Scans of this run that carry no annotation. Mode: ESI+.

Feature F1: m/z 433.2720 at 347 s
93.069 42
97.064 44
151.077 45
156.035 69
158.999 73
161.088 56
161.895 41
169.053 43
185.058 50
186.090 51
192.979 58
193.051 45
195.957 48
199.057 48
203.048 49
214.916 45
221.090 49
225.075 49
229.063 55
233.146 41
253.102 90
253.949 86
255.114 49
259.102 44
274.019 45
275.068 56
281.128 52
283.888 45
285.001 42
285.126 67
297.172 100
313.143 70
359.223 63
362.227 44
370.688 51
431.259 83

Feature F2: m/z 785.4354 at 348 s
104.110 4
233.043 5
275.094 5
275.122 4
277.105 4
295.174 4
314.155 4
433.243 4
434.257 4
435.269 6
450.255 5
529.429 4
529.772 4
530.263 100
530.564 5
530.758 90
531.265 31
531.768 21
532.249 7
532.282 5
534.331 4
534.776 5
535.236 4
549.749 4
580.454 4
583.990 4
613.804 5
616.758 5
629.244 5
631.421 5
645.098 4
649.221 4
652.650 5
698.166 5
739.321 7
783.385 5

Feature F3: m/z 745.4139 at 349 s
127.109 26
157.032 25
179.113 23
190.858 22
199.145 24
255.047 22
269.196 24
292.951 26
293.056 25
294.051 25
331.167 28
359.244 22
399.191 25
435.262 22
481.745 34
483.230 22
490.240 28
492.955 26
495.280 24
520.124 25
524.359 25
530.271 41
531.797 24
533.272 25
549.233 100
549.731 22
550.229 72
554.744 22
565.264 24
565.742 27
581.404 25
639.274 22
658.188 22
664.779 28
727.861 39
736.836 34

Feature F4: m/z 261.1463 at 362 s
97.027 36
105.070 37
110.978 36
130.998 100
132.006 54
135.080 42
136.937 42
140.146 37
143.992 41
151.094 41
154.954 48
156.917 40
162.940 56
164.970 53
167.035 41
178.926 45
181.100 44
187.048 42
188.009 48
195.089 46
198.940 42
199.923 43
202.063 44
204.913 43
205.126 39
205.890 37
208.954 44
211.101 43
212.910 40
212.931 43
217.844 44
221.926 41
223.158 38
226.930 42
237.072 38
247.133 40

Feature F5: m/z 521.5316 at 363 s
164.010 44
204.990 38
238.207 33
251.144 40
325.086 43
328.177 34
336.890 36
342.107 38
343.119 37
349.895 36
356.081 36
371.220 36
377.463 40
379.738 39
390.939 34
391.887 43
395.482 58
398.420 31
400.216 31
406.902 42
418.697 34
424.482 62
440.266 34
450.056 45
451.491 100
451.982 33
452.025 36
470.371 43
480.480 45
482.238 41
496.568 38
498.492 62
504.999 31
507.495 38
510.005 39
519.348 32

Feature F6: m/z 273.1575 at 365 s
92.055 29
94.019 30
97.965 28
98.974 35
109.067 30
110.974 28
112.989 29
118.026 32
118.922 35
131.005 53
132.175 29
136.928 31
138.960 29
140.990 31
148.013 29
149.018 71
156.039 33
162.923 39
165.019 29
178.934 31
180.924 31
183.043 31
183.904 40
184.074 39
192.959 32
195.072 33
198.901 42
198.933 100
198.971 37
201.952 30
216.943 37
216.985 34
225.884 29
227.018 36
234.957 61
260.932 46

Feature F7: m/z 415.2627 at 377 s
104.109 36
122.106 42
133.116 46
142.991 43
143.094 67
165.016 42
167.058 37
170.083 37
179.006 43
187.160 40
191.034 40
195.092 43
199.024 46
208.041 43
217.170 37
221.028 37
240.992 37
242.046 38
243.114 37
249.085 53
259.117 57
275.054 38
275.133 44
276.969 71
284.880 57
304.094 47
307.093 40
310.111 43
314.869 37
335.108 37
339.161 100
341.206 54
342.180 40
344.874 43
362.870 46
369.213 47

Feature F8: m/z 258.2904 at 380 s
93.065 29
97.056 32
105.072 49
110.978 35
112.992 57
118.041 42
119.017 29
120.957 40
121.082 29
121.102 31
124.087 32
124.979 37
128.038 29
130.995 34
133.034 31
146.054 37
149.021 31
153.058 30
160.068 34
163.020 30
180.922 33
194.910 29
198.930 100
199.928 47
200.921 65
201.917 36
216.936 63
217.948 29
218.927 38
230.739 32
232.931 32
234.949 46
236.946 38
237.116 47
238.124 56
255.122 35

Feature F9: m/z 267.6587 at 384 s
92.055 16
98.989 15
108.092 17
109.057 16
109.097 16
112.987 81
118.056 19
128.983 20
131.001 29
136.927 20
138.052 28
147.057 18
150.060 21
152.041 21
162.949 41
167.035 16
171.034 16
177.048 17
179.059 17
181.051 17
182.970 16
184.074 100
185.072 18
192.961 42
192.987 21
195.074 25
197.124 18
210.969 16
216.848 16
223.131 17
224.104 16
235.106 16
240.104 31
249.106 17
255.132 23
257.118 18

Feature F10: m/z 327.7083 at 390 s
109.061 66
109.099 64
112.987 54
113.061 55
119.086 69
123.082 57
131.044 61
133.100 100
136.929 76
141.072 66
143.089 84
145.099 60
147.080 62
161.962 63
162.936 53
162.958 65
164.078 60
165.022 56
183.114 57
192.966 57
212.913 55
213.172 58
217.114 67
227.171 52
228.980 54
246.989 58
253.114 60
261.162 62
263.744 72
277.947 61
279.118 65
284.945 58
287.317 56
290.228 57
296.052 54
319.900 56

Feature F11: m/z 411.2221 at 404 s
99.979 12
105.064 10
135.045 12
136.933 11
137.012 11
151.016 11
163.981 16
165.029 13
176.998 13
189.014 11
194.908 10
195.089 14
197.988 11
203.084 11
206.967 10
211.052 12
268.186 11
274.853 14
286.117 11
287.053 11
291.161 99
292.177 21
293.177 26
309.171 100
310.179 43
311.180 10
317.159 11
317.210 11
327.175 20
327.205 11
334.859 14
336.861 10
340.230 10
350.800 12
368.881 13
375.261 11

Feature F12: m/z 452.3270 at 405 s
91.052 24
98.972 25
109.063 28
116.993 24
132.999 28
148.966 27
155.042 30
155.974 24
163.981 25
174.137 25
175.001 27
177.159 26
209.040 27
221.075 26
233.964 29
280.300 100
281.307 40
288.905 28
291.164 31
292.162 28
296.162 26
298.315 38
299.323 31
305.093 29
319.018 25
328.088 25
330.993 26
336.850 25
338.176 31
339.156 27
357.190 26
363.037 25
369.127 31
378.994 34
387.088 26
412.980 30

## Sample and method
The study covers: Acropora yongei, Pocillopora damicornis, Bryopsis, Halimeda
Mass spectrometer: maXis
Study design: Laboratory experiment in which the coral Acropora yongei was placed in direct and indirect interaction with two algae species, another coral species, and cold temperature. The design tests how these interactions alter coral and algal metabolite profiles.
Method: maXis instrument
Title: coral-algae laboratory interaction experiments
